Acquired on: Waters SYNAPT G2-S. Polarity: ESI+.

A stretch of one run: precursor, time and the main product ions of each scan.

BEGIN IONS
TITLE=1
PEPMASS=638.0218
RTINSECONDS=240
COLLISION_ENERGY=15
112.088 194
115.084 150
145.061 346
159.113 172
175.121 168
183.148 216
185.164 208
186.085 150
214.082 999
232.093 333
268.126 238
325.128 152
355.171 173
387.854 181
413.340 150
465.744 150
486.301 183
543.323 780
600.300 152
613.363 434
632.022 211
638.029 314
END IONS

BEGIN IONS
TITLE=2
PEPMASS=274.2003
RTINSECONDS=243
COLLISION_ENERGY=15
103.054 999
107.088 97
116.948 200
119.084 145
120.972 110
130.925 103
131.049 403
132.079 116
132.907 325
140.047 167
150.914 93
155.091 110
164.074 100
176.965 310
184.096 93
188.891 93
190.099 119
191.989 93
193.051 97
201.083 119
203.071 93
274.200 106
END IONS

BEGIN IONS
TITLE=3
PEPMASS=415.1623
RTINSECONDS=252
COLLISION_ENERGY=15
122.988 599
131.086 733
139.023 932
144.103 710
145.000 710
157.064 843
178.035 755
181.216 799
202.983 910
206.943 999
222.094 999
228.146 621
232.007 866
235.041 599
235.091 621
238.038 733
244.039 599
263.122 777
291.040 799
311.110 710
388.101 666
390.475 733
END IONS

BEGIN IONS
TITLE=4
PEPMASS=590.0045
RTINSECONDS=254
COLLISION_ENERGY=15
114.092 243
135.081 209
148.143 222
159.113 999
181.010 274
183.153 265
184.152 218
224.099 205
225.991 218
285.159 335
291.145 248
312.167 200
391.129 205
416.133 305
442.499 188
452.384 209
501.922 213
511.804 196
535.314 191
543.317 398
583.289 209
584.002 222
END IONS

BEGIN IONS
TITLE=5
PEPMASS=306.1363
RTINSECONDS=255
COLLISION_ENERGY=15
105.069 490
107.048 745
107.085 999
117.068 507
133.066 488
136.931 428
139.957 523
141.074 586
148.990 444
149.062 460
149.098 682
162.059 983
180.020 745
184.992 698
194.221 460
209.876 474
224.209 491
227.058 442
247.112 967
247.129 571
247.168 650
265.070 619
END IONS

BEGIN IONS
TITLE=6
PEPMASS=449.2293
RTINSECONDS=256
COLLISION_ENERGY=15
107.085 442
136.171 540
147.119 426
150.987 573
154.021 606
164.999 508
167.963 456
179.036 999
188.117 475
203.108 802
223.072 791
226.064 672
227.056 557
232.058 475
235.285 508
239.051 770
275.160 629
275.167 469
309.066 426
332.972 557
354.979 557
431.137 737
END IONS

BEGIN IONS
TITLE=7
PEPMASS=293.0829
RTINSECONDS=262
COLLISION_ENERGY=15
107.026 38
111.020 45
123.025 38
125.033 61
126.921 36
130.037 42
137.029 64
139.007 55
144.012 44
151.016 222
151.998 268
153.016 33
169.021 53
182.016 61
197.038 162
198.043 45
237.136 33
276.055 54
276.064 85
276.825 45
277.066 63
293.083 999
END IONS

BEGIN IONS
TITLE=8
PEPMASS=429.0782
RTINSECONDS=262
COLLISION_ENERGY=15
253.085 999
254.088 167
255.088 34
429.080 166
END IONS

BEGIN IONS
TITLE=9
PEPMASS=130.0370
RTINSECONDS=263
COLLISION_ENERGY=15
103.031 364
103.035 117
103.060 264
105.047 222
115.031 402
117.030 315
128.021 999
130.035 498
130.039 598
END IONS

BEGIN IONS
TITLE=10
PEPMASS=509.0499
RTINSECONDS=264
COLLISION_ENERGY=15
333.057 999
334.061 172
509.049 87
END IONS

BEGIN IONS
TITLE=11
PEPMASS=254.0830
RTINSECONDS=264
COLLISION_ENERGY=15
108.937 833
110.950 437
123.051 500
130.038 458
132.875 395
134.065 603
134.934 603
135.087 416
148.891 437
155.057 853
156.042 479
158.032 978
159.066 500
166.892 411
167.883 999
181.012 500
196.054 500
199.017 395
200.943 395
210.987 416
212.996 354
215.913 437
END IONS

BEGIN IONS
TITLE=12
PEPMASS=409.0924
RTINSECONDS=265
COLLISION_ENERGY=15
180.821 66
220.911 55
231.121 59
233.021 53
233.065 64
233.070 63
233.100 999
234.104 325
251.154 59
255.994 63
258.119 54
263.093 54
284.137 52
311.934 50
324.961 70
343.150 70
346.003 53
355.285 70
379.041 53
383.306 53
398.816 92
409.094 56
END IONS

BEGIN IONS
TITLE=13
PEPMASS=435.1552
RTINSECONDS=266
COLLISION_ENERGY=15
130.058 127
135.088 53
144.071 171
154.101 196
171.101 190
194.160 66
212.009 85
228.870 62
234.016 85
252.966 53
255.104 555
259.090 60
281.879 57
286.139 60
307.066 55
314.164 115
323.016 144
343.365 69
353.013 76
355.033 122
410.204 57
435.157 999
END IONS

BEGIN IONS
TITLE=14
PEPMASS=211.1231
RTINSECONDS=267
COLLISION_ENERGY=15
115.029 588
116.033 64
127.028 99
128.035 430
129.035 75
129.042 50
139.024 205
141.039 999
142.041 59
145.036 35
151.027 39
152.029 64
157.026 33
157.033 148
158.035 82
167.013 88
168.020 149
169.029 220
184.012 56
END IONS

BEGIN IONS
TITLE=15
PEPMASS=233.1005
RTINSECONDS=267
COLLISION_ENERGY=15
103.017 455
109.043 353
118.038 470
119.025 441
119.059 691
120.063 411
127.124 382
128.032 749
131.057 500
132.874 591
133.883 543
135.051 426
137.029 441
141.040 999
142.044 500
143.057 749
150.015 411
151.041 500
152.027 437
154.964 749
195.871 617
197.088 441
END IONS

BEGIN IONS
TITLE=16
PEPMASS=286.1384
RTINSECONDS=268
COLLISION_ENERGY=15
118.040 377
131.008 888
131.945 511
141.039 733
142.044 621
144.069 555
147.965 466
152.000 398
152.030 400
154.046 599
170.057 644
173.877 999
178.995 398
186.019 444
188.948 555
215.058 422
223.976 555
224.056 511
243.058 843
246.034 466
247.073 533
277.967 400
END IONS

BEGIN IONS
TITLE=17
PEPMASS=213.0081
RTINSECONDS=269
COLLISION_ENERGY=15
115.030 519
116.032 56
127.026 105
128.034 306
129.040 42
139.024 262
140.027 31
141.039 999
142.041 133
151.021 41
157.031 134
167.013 69
168.019 109
169.027 218
170.031 30
185.021 43
213.008 458
END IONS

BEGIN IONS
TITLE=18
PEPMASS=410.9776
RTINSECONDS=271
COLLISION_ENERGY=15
128.866 234
138.977 167
142.986 198
147.084 164
175.062 255
192.937 198
193.064 266
194.080 370
213.004 281
231.053 354
234.983 454
237.031 219
237.059 458
256.110 333
263.013 219
265.071 266
266.070 146
267.083 208
275.063 146
298.014 188
369.066 999
369.074 666
END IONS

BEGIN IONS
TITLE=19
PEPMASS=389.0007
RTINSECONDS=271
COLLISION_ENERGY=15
115.029 45
141.039 308
142.042 31
169.028 146
213.008 999
214.011 170
END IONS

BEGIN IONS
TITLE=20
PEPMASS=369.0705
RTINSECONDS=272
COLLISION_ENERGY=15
162.963 31
180.971 26
193.077 544
194.081 86
198.978 100
369.070 999
END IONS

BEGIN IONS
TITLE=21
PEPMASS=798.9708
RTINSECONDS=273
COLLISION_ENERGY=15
145.958 403
215.054 433
235.986 396
256.823 413
275.099 393
348.899 393
369.067 630
379.922 444
385.026 455
391.044 465
393.920 796
410.977 999
411.980 442
451.065 672
453.107 413
455.089 568
512.916 393
626.379 506
628.048 444
703.142 465
774.909 527
798.977 610
END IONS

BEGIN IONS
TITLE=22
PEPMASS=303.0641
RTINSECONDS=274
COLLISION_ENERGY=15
105.046 256
119.059 366
120.055 143
129.041 303
133.072 263
135.089 150
147.086 999
149.065 233
157.067 333
175.074 283
180.062 190
202.080 213
209.825 310
211.086 353
214.058 166
215.065 523
227.836 146
229.084 213
257.077 166
258.052 310
270.046 150
303.067 176
END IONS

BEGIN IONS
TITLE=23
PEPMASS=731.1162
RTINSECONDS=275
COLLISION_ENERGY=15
135.084 177
186.037 207
189.047 207
229.081 177
247.032 165
249.018 189
270.044 165
325.023 152
343.018 159
350.003 207
366.961 226
369.070 232
385.034 999
461.053 201
484.768 207
526.452 189
531.013 213
555.124 701
620.360 232
702.174 165
708.651 159
731.108 457
END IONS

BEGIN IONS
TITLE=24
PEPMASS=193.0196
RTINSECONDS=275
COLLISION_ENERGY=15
107.026 741
110.941 999
115.027 914
117.032 447
117.045 799
123.053 740
124.086 771
131.055 452
138.038 571
139.022 457
147.083 457
149.989 657
151.022 657
164.019 428
END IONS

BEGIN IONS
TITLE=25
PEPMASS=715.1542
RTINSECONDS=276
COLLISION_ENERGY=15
147.972 999
159.948 342
224.978 342
231.016 414
236.173 371
324.750 342
344.181 500
345.013 400
362.984 699
369.072 471
407.893 657
408.487 385
444.940 414
445.050 571
454.709 342
491.045 400
494.407 514
556.141 357
576.982 400
613.958 757
658.322 385
671.137 528
END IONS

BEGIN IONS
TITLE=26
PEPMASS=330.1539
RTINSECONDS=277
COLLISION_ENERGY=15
107.062 427
109.079 414
118.113 180
123.089 511
141.097 603
142.101 189
151.083 163
169.939 154
170.086 233
173.031 185
179.043 163
189.895 167
209.087 163
211.833 190
217.793 158
233.941 194
253.088 302
257.851 269
268.888 264
296.812 180
311.794 211
330.156 999
END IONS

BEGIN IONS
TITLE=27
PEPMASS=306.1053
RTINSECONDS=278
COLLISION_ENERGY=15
105.048 175
111.024 235
119.060 395
128.037 180
129.041 190
130.022 360
133.072 325
147.086 145
155.030 195
157.066 255
180.063 285
186.101 140
186.941 160
193.081 205
209.084 230
209.828 999
221.054 205
227.834 450
229.140 165
245.044 160
248.932 145
250.844 165
END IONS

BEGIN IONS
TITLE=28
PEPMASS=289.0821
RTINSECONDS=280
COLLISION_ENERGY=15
110.955 999
113.077 729
124.014 729
143.059 864
152.972 675
164.075 945
164.956 756
167.950 837
173.901 756
178.040 837
203.024 918
227.924 837
230.836 972
231.009 810
237.865 756
243.059 675
248.851 837
252.033 810
266.001 729
273.062 864
276.075 702
282.354 918
END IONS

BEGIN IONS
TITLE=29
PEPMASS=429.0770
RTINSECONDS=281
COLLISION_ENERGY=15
144.052 349
145.046 342
148.167 198
159.087 472
163.053 564
164.985 205
172.040 417
196.979 315
203.091 205
253.053 191
253.091 999
255.011 226
255.109 178
268.058 212
276.318 185
288.946 205
295.096 369
304.019 390
322.103 185
360.947 321
361.003 185
411.042 233
END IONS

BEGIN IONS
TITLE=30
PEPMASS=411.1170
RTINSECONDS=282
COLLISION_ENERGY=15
108.059 250
113.015 119
122.072 260
146.034 119
152.023 457
154.039 109
166.054 999
167.057 130
168.066 129
180.012 559
182.024 162
198.018 185
198.979 239
222.901 116
234.107 159
235.118 167
248.051 129
275.121 108
287.048 140
323.880 148
411.112 163
411.119 105
END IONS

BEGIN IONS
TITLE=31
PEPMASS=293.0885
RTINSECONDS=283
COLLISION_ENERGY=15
106.985 636
109.065 636
120.059 477
129.858 500
132.876 999
149.947 522
151.068 704
157.197 749
159.024 522
161.014 500
162.059 659
173.022 590
179.976 568
187.011 613
194.886 861
203.945 681
206.006 976
214.995 613
224.947 545
231.025 772
232.059 545
240.003 840
END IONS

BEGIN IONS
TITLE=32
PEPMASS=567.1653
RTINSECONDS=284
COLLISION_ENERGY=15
103.036 74
119.065 138
136.940 88
204.950 129
213.120 77
231.007 86
236.995 110
273.060 83
373.166 91
375.145 68
391.168 999
392.170 264
393.173 80
424.876 68
431.084 79
439.359 113
442.993 79
449.093 158
469.921 74
509.993 108
559.776 83
567.167 210
END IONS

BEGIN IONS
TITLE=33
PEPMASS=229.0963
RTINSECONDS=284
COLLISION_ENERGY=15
114.958 202
115.945 284
119.048 285
128.024 214
130.873 262
132.877 440
133.156 262
143.054 297
144.953 999
144.969 332
146.034 285
150.883 760
152.029 202
157.050 262
158.065 250
159.035 226
168.893 416
176.928 202
181.940 308
200.050 214
223.055 238
229.100 309
END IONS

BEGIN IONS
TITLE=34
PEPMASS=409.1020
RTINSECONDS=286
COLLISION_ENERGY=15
122.074 62
126.946 54
129.116 61
133.956 61
137.032 59
141.043 63
167.012 78
179.903 86
218.089 87
225.984 75
233.069 103
233.106 999
234.105 211
235.089 58
245.941 55
262.842 72
303.769 58
317.037 55
344.998 55
362.689 65
399.077 55
409.104 64
END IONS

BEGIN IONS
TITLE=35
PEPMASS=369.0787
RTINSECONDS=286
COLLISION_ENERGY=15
105.050 170
135.093 83
146.031 111
151.049 96
161.031 111
161.036 89
162.969 234
164.062 114
167.006 117
187.000 148
189.970 123
193.084 999
193.165 133
198.983 101
198.987 114
199.989 108
203.106 133
209.070 80
216.986 240
216.992 101
309.900 86
369.080 833
END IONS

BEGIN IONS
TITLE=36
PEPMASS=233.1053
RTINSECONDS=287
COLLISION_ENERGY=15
100.970 282
117.047 222
122.042 212
122.952 939
123.019 212
132.034 293
132.877 999
133.868 212
136.907 515
143.018 282
150.885 807
151.837 222
154.988 363
156.042 404
161.021 323
165.889 404
172.853 434
173.895 201
180.026 222
181.019 262
190.021 565
218.045 464
END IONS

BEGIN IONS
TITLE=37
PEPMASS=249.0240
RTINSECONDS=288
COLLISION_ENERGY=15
106.992 219
123.045 430
129.042 235
130.909 366
132.877 999
133.886 341
134.047 382
134.964 268
135.055 309
136.023 268
149.877 810
150.883 989
151.885 256
152.147 275
167.886 268
174.028 227
175.007 251
178.872 593
187.195 267
190.040 439
190.898 487
203.066 284
END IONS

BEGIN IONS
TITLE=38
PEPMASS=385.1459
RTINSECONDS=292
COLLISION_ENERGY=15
132.904 636
137.060 763
138.022 599
139.036 581
165.021 472
165.082 872
176.965 490
191.006 726
203.851 672
209.118 581
213.055 672
237.953 454
246.022 708
249.985 472
265.049 681
338.933 509
343.203 472
347.050 618
352.108 999
357.839 527
367.131 636
382.462 527
END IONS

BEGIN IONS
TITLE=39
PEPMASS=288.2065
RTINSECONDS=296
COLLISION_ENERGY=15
129.077 392
130.075 292
138.984 285
140.874 207
141.916 214
142.038 278
143.084 228
144.103 999
145.067 250
145.090 243
145.110 206
146.104 300
177.053 221
179.061 335
189.072 207
227.044 371
228.128 536
229.075 214
242.055 206
245.132 207
288.203 310
288.209 418
END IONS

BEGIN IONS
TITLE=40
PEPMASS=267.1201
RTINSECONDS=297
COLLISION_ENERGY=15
142.083 83
146.112 128
146.898 85
147.079 88
149.904 139
149.910 123
151.061 81
153.053 196
155.150 104
156.103 102
166.932 126
174.953 95
180.084 104
183.817 152
187.227 88
192.910 119
209.084 119
212.070 102
243.833 107
255.317 107
261.165 126
267.119 999
END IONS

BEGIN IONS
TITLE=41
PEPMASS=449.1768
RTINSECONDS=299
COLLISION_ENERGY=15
143.050 7
147.045 7
189.057 6
213.926 6
273.109 6
274.143 26
274.148 11
287.121 6
287.129 5
359.138 7
449.177 999
END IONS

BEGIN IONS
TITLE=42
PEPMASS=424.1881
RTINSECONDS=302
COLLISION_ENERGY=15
108.081 39
121.088 38
138.091 80
168.103 36
180.102 999
181.106 157
264.137 31
299.104 113
299.111 49
END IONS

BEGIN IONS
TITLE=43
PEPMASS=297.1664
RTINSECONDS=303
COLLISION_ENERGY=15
121.100 287
127.975 298
131.086 276
136.880 489
148.918 298
149.925 319
151.049 340
153.989 330
155.084 569
155.088 292
167.016 276
178.064 276
178.999 446
195.063 315
195.071 363
211.149 999
212.893 287
248.827 287
269.157 563
276.187 436
278.698 298
297.168 648
END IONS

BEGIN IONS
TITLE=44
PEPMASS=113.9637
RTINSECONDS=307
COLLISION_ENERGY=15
107.597 999
END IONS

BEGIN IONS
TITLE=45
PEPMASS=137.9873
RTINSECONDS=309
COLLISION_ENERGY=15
113.526 655
119.442 655
123.068 999
END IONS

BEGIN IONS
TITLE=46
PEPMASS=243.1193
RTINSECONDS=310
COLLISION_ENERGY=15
105.069 400
155.083 599
156.096 712
170.913 437
171.049 350
171.842 425
175.075 425
181.920 324
181.971 599
183.166 312
188.082 612
188.130 375
198.987 337
203.981 362
209.192 524
210.821 325
212.060 337
212.781 999
213.054 450
215.244 312
219.034 487
237.857 524
END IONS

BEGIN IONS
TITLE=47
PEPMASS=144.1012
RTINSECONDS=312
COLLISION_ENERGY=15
102.013 878
116.063 888
119.081 999
128.060 518
141.056 555
END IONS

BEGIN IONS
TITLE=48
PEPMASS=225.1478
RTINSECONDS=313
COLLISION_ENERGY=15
101.042 108
107.077 92
109.066 154
130.076 208
132.902 210
133.161 87
135.158 142
139.036 75
139.051 117
139.975 79
149.904 137
150.067 175
152.081 129
153.912 117
167.918 104
169.052 171
169.122 208
178.095 79
191.930 92
195.103 96
205.019 100
225.148 999
END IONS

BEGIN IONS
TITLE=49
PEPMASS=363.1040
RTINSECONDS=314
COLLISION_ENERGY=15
103.038 442
104.999 668
124.006 730
133.101 479
139.011 442
148.026 634
157.888 807
159.118 999
184.992 442
196.902 538
209.869 557
212.856 480
215.987 941
217.961 461
219.066 634
233.079 538
236.982 711
253.981 980
262.950 730
286.927 519
325.986 577
335.133 442
END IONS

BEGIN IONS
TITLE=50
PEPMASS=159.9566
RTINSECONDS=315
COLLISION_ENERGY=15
115.051 475
123.956 424
127.054 949
146.070 549
147.083 999
END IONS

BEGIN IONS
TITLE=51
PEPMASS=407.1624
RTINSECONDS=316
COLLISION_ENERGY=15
105.069 230
121.064 233
132.993 240
175.073 214
180.023 233
181.136 298
197.061 214
213.090 391
215.108 372
218.037 214
229.154 326
233.111 805
233.118 999
242.965 437
244.099 233
274.053 242
277.070 242
287.937 251
301.029 335
303.128 223
308.127 372
407.168 242
END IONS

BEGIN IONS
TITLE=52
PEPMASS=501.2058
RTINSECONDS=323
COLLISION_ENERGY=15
123.080 80
151.076 999
152.079 125
175.073 51
229.122 71
247.100 38
247.133 275
248.131 45
END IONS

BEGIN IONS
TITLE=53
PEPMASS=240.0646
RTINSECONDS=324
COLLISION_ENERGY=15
115.054 999
116.972 462
117.058 421
123.081 462
130.071 278
132.905 574
140.985 888
142.062 759
148.921 426
154.838 259
160.877 389
170.060 367
171.035 426
183.115 462
184.045 518
194.094 407
199.982 259
201.956 611
211.099 462
229.098 407
END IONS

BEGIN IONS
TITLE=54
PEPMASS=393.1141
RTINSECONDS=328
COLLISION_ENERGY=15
121.063 697
143.072 712
149.025 329
151.030 329
178.871 452
183.059 301
215.001 356
216.957 356
217.080 320
217.085 950
217.118 356
225.056 999
226.019 479
232.988 315
237.108 315
252.134 342
254.009 329
325.805 630
330.977 315
356.038 356
378.222 356
393.112 643
END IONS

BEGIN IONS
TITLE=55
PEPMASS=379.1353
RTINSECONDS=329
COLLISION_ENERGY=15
148.040 795
162.056 469
163.957 570
180.106 632
181.054 652
192.043 571
193.131 530
207.203 591
208.015 530
213.019 673
219.093 550
235.085 999
259.080 550
260.029 795
260.973 571
262.847 877
290.120 652
298.032 754
308.094 612
338.193 530
345.958 652
379.135 690
END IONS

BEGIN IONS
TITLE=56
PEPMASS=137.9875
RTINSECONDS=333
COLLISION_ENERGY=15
138.053 999
END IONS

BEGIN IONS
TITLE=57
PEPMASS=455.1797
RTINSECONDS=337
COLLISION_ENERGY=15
105.071 999
111.044 522
159.085 568
162.012 630
179.031 999
184.070 446
186.998 507
190.080 630
191.106 384
200.030 538
202.085 553
236.044 507
263.165 676
265.053 645
275.134 676
279.190 922
303.676 430
305.177 569
329.146 430
348.100 738
365.916 400
420.158 476
END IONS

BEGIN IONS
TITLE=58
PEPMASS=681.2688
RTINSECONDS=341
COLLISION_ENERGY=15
110.071 456
165.000 540
180.103 426
235.132 573
276.117 999
293.144 590
308.871 524
311.083 426
315.102 491
315.128 426
332.091 426
361.077 786
367.155 540
401.110 524
433.517 459
439.907 475
466.112 508
560.637 508
568.815 852
616.797 524
633.101 491
666.093 786
END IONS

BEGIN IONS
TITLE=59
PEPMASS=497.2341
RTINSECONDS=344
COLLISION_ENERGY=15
124.073 513
141.839 580
172.105 742
199.023 999
224.050 621
238.074 851
239.057 688
261.117 594
263.053 472
265.804 648
283.008 580
303.192 513
321.133 580
321.164 837
321.197 702
323.178 590
323.186 544
333.854 526
369.039 567
389.931 783
437.194 851
478.241 567
END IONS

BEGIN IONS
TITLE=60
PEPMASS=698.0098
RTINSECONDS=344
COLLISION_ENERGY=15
108.044 438
110.072 842
144.064 539
186.073 415
191.095 415
218.116 393
280.116 707
294.113 774
336.138 359
338.671 404
374.123 370
404.169 460
432.517 348
436.032 404
481.089 370
498.128 494
505.213 359
512.529 415
522.076 617
536.068 797
649.191 393
687.876 999
END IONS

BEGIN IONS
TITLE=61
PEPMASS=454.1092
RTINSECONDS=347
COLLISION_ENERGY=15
131.021 35
149.029 32
168.103 68
193.044 32
260.109 41
278.116 999
279.098 35
279.118 191
279.125 43
END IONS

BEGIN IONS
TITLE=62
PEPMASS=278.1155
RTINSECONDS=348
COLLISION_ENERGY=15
103.034 190
105.047 227
112.052 295
115.027 279
117.047 300
129.043 398
130.893 196
131.022 196
132.025 253
133.034 196
135.013 305
147.047 238
149.871 191
153.024 450
165.018 259
168.104 501
173.018 362
201.003 999
207.055 238
239.011 196
260.107 362
278.115 343
END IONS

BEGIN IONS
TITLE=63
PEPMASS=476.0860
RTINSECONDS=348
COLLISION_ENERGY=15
229.177 39
300.093 999
301.096 198
476.088 205
END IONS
